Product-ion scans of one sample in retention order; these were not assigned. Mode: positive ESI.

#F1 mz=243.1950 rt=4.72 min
107.0856=32 109.1014=100 119.0858=27 121.1014=35 123.1168=64 133.1012=37 147.1168=26 179.1791=49 189.1636=65 243.1921=22

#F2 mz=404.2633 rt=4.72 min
107.0859=15 109.1014=13 125.0962=44 171.1016=29 189.1119=100 227.1273=30 277.2151=29 363.1251=12 369.2260=84 387.2368=15

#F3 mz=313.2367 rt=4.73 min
107.0858=12 109.1014=18 113.0962=12 125.0961=14 133.1011=18 151.1117=15 165.1272=29 268.2629=12 277.2157=81 295.2260=100

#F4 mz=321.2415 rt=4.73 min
105.0701=17 107.0858=19 109.0650=20 133.1011=17 165.1272=100 205.1585=16 237.1483=28 261.2209=78 303.2311=59 321.2422=67

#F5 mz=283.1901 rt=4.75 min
105.0701=45 107.0858=60 109.1014=74 121.1013=35 125.0961=100 135.0803=38 153.0908=34 165.0909=61 171.1013=33 189.1116=40

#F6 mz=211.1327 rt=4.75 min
105.0337=52 119.0857=46 133.1012=42 147.1166=44 149.0596=88 157.1009=51 175.1116=51 175.1478=38 193.1221=100 211.1316=40

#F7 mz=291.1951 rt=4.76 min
109.1013=38 137.0959=60 163.1115=41 171.1164=25 179.1066=25 189.1270=30 207.1377=97 245.1896=56 273.1848=43 291.1945=100

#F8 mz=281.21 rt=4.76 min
107.0858=13 109.1014=17 119.0857=10 125.0962=10 137.0960=25 147.1167=13 151.1116=58 165.1273=12 263.2001=100 281.2106=85

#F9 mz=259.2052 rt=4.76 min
105.0701=43 143.0853=32 147.1166=77 159.1168=29 161.1323=59 173.1322=52 185.1322=36 199.1478=39 241.1947=52 259.2052=100

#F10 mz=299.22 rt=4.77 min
105.0337=14 107.0858=6 109.1015=9 137.0959=10 147.1168=7 151.1116=25 163.0751=12 165.1273=6 263.2002=75 281.2107=100

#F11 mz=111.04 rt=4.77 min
111.0441=28 111.0806=100 111.0921=14 111.1084=3

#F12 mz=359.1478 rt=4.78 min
105.0337=65 107.0491=3 111.0443=1 121.0285=86 125.0960=1 161.0597=1 163.0751=92 179.0701=100 243.0985=2

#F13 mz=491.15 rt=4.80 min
105.0337=81 149.0595=100 197.0118=12 267.0534=12 273.0772=6 334.0955=59 345.0639=5 371.0795=32 475.1055=83 476.1088=10

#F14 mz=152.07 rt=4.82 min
105.0338=6 106.0371=24 107.0395=9 108.0413=23 152.0675=100

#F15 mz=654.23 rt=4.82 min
337.1040=55 338.1073=97 339.1100=100 340.1124=54

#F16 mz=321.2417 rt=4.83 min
105.0700=54 107.0857=72 119.0854=55 125.0961=58 133.1011=76 145.1008=57 151.1113=62 275.1988=60 303.1942=67 303.2316=100

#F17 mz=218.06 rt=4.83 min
105.0338=100 106.0371=2 160.9912=2 179.0013=11 197.0119=53 198.0148=2 215.0224=17

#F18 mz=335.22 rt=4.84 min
105.0337=100 106.0370=28 149.0595=85 150.0628=41 151.0650=11 179.0012=7 197.0118=30 198.0151=9 215.0222=8 267.0533=14

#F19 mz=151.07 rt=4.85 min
105.0338=67 106.0371=53 107.0396=100

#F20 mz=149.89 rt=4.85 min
105.0337=28 106.0370=100

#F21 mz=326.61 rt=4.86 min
105.0338=73 106.0371=5 149.0596=100 150.0629=11 207.0499=3 225.0604=2 251.0761=3 285.0599=3 303.0708=6 311.0756=5

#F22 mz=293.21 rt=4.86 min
107.0857=12 109.1014=12 123.0804=12 133.1011=13 137.0959=14 151.1115=100 163.1115=17 177.1273=15 275.1999=22 293.2105=48

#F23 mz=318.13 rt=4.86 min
105.0337=22 106.0371=21 107.0394=7 108.0413=3 149.0596=69 150.0629=100 151.0650=70 152.0674=43

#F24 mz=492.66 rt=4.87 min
105.0337=90 106.0371=19 149.0595=100 150.0629=28 334.0955=15 335.0984=32 371.0794=21 475.1052=36 476.1089=39 477.1112=29

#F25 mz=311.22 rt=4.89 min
107.0493=38 109.1014=40 111.0806=37 121.1012=32 133.1011=36 137.0959=48 151.1116=41 155.1065=38 275.2000=57 293.2104=100

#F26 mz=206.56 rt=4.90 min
105.0338=100 106.0370=3 160.9910=2 179.0013=17 197.0119=48

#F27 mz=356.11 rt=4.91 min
105.0337=100 149.0596=60 163.0276=9 179.0013=5 197.0119=17 215.0228=7 267.0532=21 285.0646=6 293.0694=8 311.0800=26

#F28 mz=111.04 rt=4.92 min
101.5409=100

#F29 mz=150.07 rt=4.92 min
105.0338=29 106.0371=100

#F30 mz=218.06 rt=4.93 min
105.0338=100 106.0370=2 160.9904=2 179.0013=11 194.9432=1 197.0119=49 198.0157=1 215.0223=16

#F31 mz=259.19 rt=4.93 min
107.0858=19 109.1013=2 111.0807=1 117.0913=4 125.0961=100 135.0803=11 143.1065=15 153.0910=10 171.1013=22 189.1119=57

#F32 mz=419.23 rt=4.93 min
113.0237=1 123.0076=14 141.0180=59 159.0286=56 169.0129=65 187.0235=100 197.0805=3 215.0182=17 225.0752=4 243.0855=3

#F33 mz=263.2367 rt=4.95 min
109.1014=55 119.0856=25 121.1012=33 123.1169=33 133.1011=38 147.1167=34 161.1324=32 175.1480=27 245.2260=98 263.2365=100

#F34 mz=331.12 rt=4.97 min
105.0337=30 121.0285=41 149.0596=100 165.0544=90

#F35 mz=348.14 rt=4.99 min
105.0337=18 121.0284=26 149.0595=100 165.0544=89 225.0540=2

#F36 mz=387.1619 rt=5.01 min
125.0961=2 136.9212=11 154.9319=30 172.9425=73 190.9530=51 208.9633=2 305.1077=3 323.1194=28 341.1299=100 359.1404=10

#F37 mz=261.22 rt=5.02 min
107.0858=49 121.1013=50 131.0855=22 135.1167=45 145.1010=22 149.1323=37 163.1479=25 173.1324=21 243.2103=59 261.2210=100

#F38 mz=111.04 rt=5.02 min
102.5161=100

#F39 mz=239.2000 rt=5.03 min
109.1014=100 121.1012=39 123.1169=57 133.1011=35 137.1323=27 147.1167=39 193.1948=28 203.1791=91 211.2051=25 221.1897=40

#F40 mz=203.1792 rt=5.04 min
105.0700=15 107.0858=11 109.1012=9 119.0856=21 121.1012=21 133.1011=28 147.1167=33 161.1324=17 175.1482=7 203.1792=100

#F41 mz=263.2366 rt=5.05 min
109.1013=54 119.0856=28 121.1012=36 123.1168=32 133.1011=38 135.1166=29 147.1165=30 161.1322=32 245.2259=99 263.2363=100

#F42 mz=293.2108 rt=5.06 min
107.0857=5 145.1010=5 149.0959=12 151.1116=8 163.1115=16 179.1429=8 223.1326=13 247.2052=9 275.2002=12 293.2106=100

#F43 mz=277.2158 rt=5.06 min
107.0857=66 109.1014=22 119.0856=16 121.1012=70 133.1011=24 135.1167=100 147.1166=17 149.1322=39 165.0544=15 277.2155=47

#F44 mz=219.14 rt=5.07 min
115.0412=7 124.0463=11 160.0999=9 169.1057=30 178.1111=81 182.1239=7 187.1165=100 196.1217=50 205.1270=8 213.0796=8

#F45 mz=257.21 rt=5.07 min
107.0858=43 109.1013=100 119.0857=36 121.1011=41 123.1169=60 133.1012=54 137.1322=33 147.1163=38 203.1792=69 211.2052=38

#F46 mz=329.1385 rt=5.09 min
105.0337=15 107.0858=1 109.0649=1 119.0492=30 121.1010=1 123.0803=1 135.1164=1 149.0595=76 155.0703=2 163.0750=100

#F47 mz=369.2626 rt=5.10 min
107.0858=29 121.1012=32 133.1011=20 135.1166=47 149.1324=18 151.1116=22 161.1323=25 179.1427=100 277.2156=37 369.2612=19

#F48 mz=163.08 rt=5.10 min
105.0337=85 107.0857=2 109.0650=3 116.9663=13 119.0492=100 139.9819=80 145.0646=2

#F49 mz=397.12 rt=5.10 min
105.0337=37 109.1017=2 119.0857=2 121.1013=2 125.0961=5 163.0750=36 189.1117=3 231.0623=45 245.0780=100 379.3112=3

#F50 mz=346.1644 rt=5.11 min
105.0337=8 119.0492=21 149.0595=73 163.0750=100

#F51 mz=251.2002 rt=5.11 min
107.0857=51 109.1014=93 121.1012=51 123.1168=28 135.1166=100 141.0908=90 191.1792=97 195.1147=44 219.1739=40 251.1992=54

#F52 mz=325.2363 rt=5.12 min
107.0858=84 109.1014=100 121.1013=92 123.1170=53 131.0855=38 133.1013=40 135.1166=74 151.1115=36 307.2270=57 325.2382=76

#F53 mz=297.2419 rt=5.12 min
107.0858=51 109.1014=88 121.1012=100 123.1168=56 135.1167=77 141.1271=38 149.1324=42 243.2103=38 261.2210=63 279.2312=60

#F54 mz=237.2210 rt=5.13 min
107.0857=37 109.1014=46 121.1012=68 123.1169=37 135.1167=76 137.1322=26 149.1323=55 163.1479=36 219.2104=100 237.2208=98

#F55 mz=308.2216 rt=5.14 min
107.0858=8 125.0960=9 135.0803=3 138.1276=5 164.1068=26 189.1121=3 192.1380=100 210.1487=3 262.2159=8 290.2109=44

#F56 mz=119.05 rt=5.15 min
106.0415=1 107.0495=6 109.0650=40 119.0493=100

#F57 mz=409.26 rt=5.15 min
113.0211=5 156.0391=28 169.0469=25 183.0624=4 211.0938=3 225.1093=3 269.1354=10 293.1717=5 321.1668=100 409.2543=23

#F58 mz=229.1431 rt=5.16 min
103.0392=2 107.0856=1 109.1014=100 111.0807=6 119.0857=10 137.0958=7 155.1065=14 173.1170=23 229.1427=40

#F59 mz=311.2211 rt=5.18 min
107.0857=7 109.1014=6 111.0443=9 121.1013=6 125.0960=8 133.1011=7 229.1947=7 247.2050=17 275.2002=16 293.2105=100

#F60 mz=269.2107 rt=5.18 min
107.0857=23 109.1013=22 121.1012=35 123.1169=17 125.0961=69 135.1167=27 141.1271=33 155.1064=100 223.2053=24 251.2004=18

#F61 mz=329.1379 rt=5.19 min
105.0338=26 109.0651=2 109.1015=3 119.0492=37 121.1015=3 133.1008=3 135.1168=2 149.0596=85 163.0752=100 294.2138=2

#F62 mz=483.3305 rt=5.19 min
123.0805=43 125.0961=21 189.1117=17 287.1998=11 383.2942=15 401.3046=40 411.2888=29 419.3146=27 429.2992=100 447.3093=45

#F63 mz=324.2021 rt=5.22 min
109.0051=3 136.9997=100 138.0030=26 155.0101=16 156.0135=4 193.0623=1 197.0121=2 211.0726=11 212.0761=10 268.1384=1

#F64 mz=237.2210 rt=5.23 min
107.0858=39 109.1014=51 121.1012=66 123.1170=38 135.1167=81 137.1324=24 149.1323=57 163.1479=36 219.2105=96 237.2209=100

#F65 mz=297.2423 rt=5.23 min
107.0858=59 109.1013=100 121.1012=80 123.1168=46 135.0806=45 135.1167=73 149.1324=49 169.1585=35 261.2212=54 279.2314=75

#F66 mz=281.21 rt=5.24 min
107.0857=34 109.1014=46 119.0857=30 125.0961=26 133.1010=23 137.0960=100 147.1165=33 151.1118=22 161.1323=24 263.2002=52

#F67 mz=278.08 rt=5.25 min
105.0337=100 113.0600=9 145.0169=6 149.0596=25 163.0275=31 197.0120=21 215.0224=10 255.1265=8 259.0485=26 267.0534=23

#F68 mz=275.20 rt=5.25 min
105.0701=54 107.0858=28 109.1014=24 119.0856=29 123.0805=28 133.1011=35 147.1166=30 149.0960=53 257.1890=26 275.2002=100

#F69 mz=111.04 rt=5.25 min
111.0443=36 111.0556=5 111.0808=100 111.0918=25

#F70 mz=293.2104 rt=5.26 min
107.0858=55 109.1014=35 125.0962=60 133.1011=34 149.0960=100 151.1115=52 163.1117=34 179.1428=42 275.2000=64 293.2103=95

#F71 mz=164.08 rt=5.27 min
105.0337=45 106.0371=100 113.9638=1 116.9664=1 117.9664=2 139.9819=2 140.9818=7 164.0786=58

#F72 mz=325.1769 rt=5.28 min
110.9842=3 138.9789=31 156.9895=100 213.0519=20

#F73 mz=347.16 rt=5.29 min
105.0338=12 155.0677=32 160.9607=6 163.0752=7 165.0807=3 178.9712=3 217.0232=3 235.0338=63 291.0962=100 347.1585=61

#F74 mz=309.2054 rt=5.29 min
107.0857=32 109.1015=27 125.0963=27 165.0908=100 171.1016=28 179.1065=32 193.1221=69 245.1894=64 263.2002=37 291.1950=92

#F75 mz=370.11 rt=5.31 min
105.0337=100 106.0371=3 130.9789=3 163.0751=51 164.0785=2 182.9739=2 235.0047=9 253.0152=13 278.2192=2 357.0412=7

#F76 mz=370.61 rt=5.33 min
105.0338=100 106.0371=7 130.9789=3 163.0751=51 164.0784=7 182.9737=2 235.0046=8 253.0156=12 317.0098=2 357.0414=5

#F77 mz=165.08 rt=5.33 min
105.0337=80 106.0371=80 107.0395=95 130.0467=1 141.9781=8 147.1169=1 151.0699=1 165.0807=100

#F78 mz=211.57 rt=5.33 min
105.0337=100 106.0371=2 149.0595=2 160.9903=3 179.0011=20 197.0118=77 198.0153=2

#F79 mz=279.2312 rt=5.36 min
107.0857=23 109.1014=100 121.1013=24 123.1169=61 131.0854=19 135.1168=26 137.1323=50 149.1324=21 173.1322=37 279.2312=32

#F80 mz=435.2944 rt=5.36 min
101.0964=7 107.0705=18 111.0442=16 145.1221=28 155.0700=100 157.0858=15 163.1326=42 173.0806=19 217.1068=14 261.1328=8

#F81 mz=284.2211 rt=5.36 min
105.0701=9 107.0857=47 119.0855=2 133.1010=7 189.1635=19 207.1740=100 235.1688=7

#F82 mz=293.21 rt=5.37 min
105.0701=11 107.0857=16 119.0855=11 133.1009=13 149.0959=19 151.1116=31 163.1112=11 247.2051=43 275.2003=27 293.2089=100

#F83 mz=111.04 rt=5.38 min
101.2890=100

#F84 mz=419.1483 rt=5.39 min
105.0337=21 149.0595=94 209.0594=23 253.0854=100

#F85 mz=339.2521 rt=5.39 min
107.0858=42 109.1013=33 121.1012=100 131.0854=30 133.1011=30 135.1166=37 139.1115=38 303.2309=31 321.2416=59 339.2503=54

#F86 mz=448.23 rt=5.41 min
105.0337=32 149.0596=44 163.0751=100

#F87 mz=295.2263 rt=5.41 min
105.0337=41 107.0858=52 109.1014=40 119.0856=40 121.1013=39 125.0961=44 133.1011=41 197.0119=41 277.2157=100 295.2270=40

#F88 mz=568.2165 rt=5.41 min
105.0337=13 149.0595=100 163.0751=1 193.0857=13

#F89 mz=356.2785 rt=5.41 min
107.0858=41 109.1014=24 121.1013=100 131.0856=25 135.1166=35 139.1116=46 149.0961=26 167.1065=32 303.2318=21 321.2419=60

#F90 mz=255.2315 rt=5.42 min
107.0859=50 109.1014=49 111.1172=30 121.1013=78 125.0961=35 135.1166=100 139.1122=36 149.1322=62 163.1480=49 219.2112=50

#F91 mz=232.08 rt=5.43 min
105.0338=100 106.0370=3 160.9902=2 163.0751=3 179.0012=15 197.0119=63 198.0150=2 215.0223=21

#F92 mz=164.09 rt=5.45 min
105.0338=44 106.0371=100

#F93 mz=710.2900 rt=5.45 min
105.0338=17 106.0371=4 163.0751=19 164.0786=6 243.0986=2 244.1025=2 365.1353=51 366.1388=99 367.1414=100 368.1440=51

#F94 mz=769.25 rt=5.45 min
105.0337=11 163.0751=18 197.0120=11 215.0221=4 305.0692=12 323.0805=4 381.1006=24 399.1110=32 427.1056=100 445.1175=6

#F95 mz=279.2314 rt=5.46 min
107.0858=24 109.1014=100 121.1013=30 123.1168=55 135.1168=26 137.1323=37 149.0233=20 149.1322=21 173.1323=32 279.2314=26

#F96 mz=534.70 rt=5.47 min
105.0338=100 106.0371=22 163.0751=60 164.0785=20 197.0120=10 381.1004=19 382.1038=18 503.1371=27 504.1403=39 505.1419=24

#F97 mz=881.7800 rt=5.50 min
110.9001=22 163.0752=28 197.0115=24 209.8344=22 267.0538=100 307.0957=21 349.0594=50 411.2991=26 750.1677=29 770.9189=27

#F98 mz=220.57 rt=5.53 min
105.0338=100 106.0369=1 163.0751=28 179.0013=6 197.0119=19 215.0224=5

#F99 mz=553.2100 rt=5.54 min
233.0778=4 243.0978=1 333.0938=40 361.1258=1 373.1257=1 431.1669=31 553.2036=100

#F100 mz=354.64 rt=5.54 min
105.0337=100 106.0371=8 141.1274=1 163.0751=46 164.0784=5 285.0619=1 303.0708=4 304.0724=1

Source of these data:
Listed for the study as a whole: Homo sapiens, Felis catus
MS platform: qExactive
Run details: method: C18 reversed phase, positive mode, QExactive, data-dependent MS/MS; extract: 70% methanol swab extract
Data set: Fermentation Festival Samples GNPS
Keywords: Fermentation
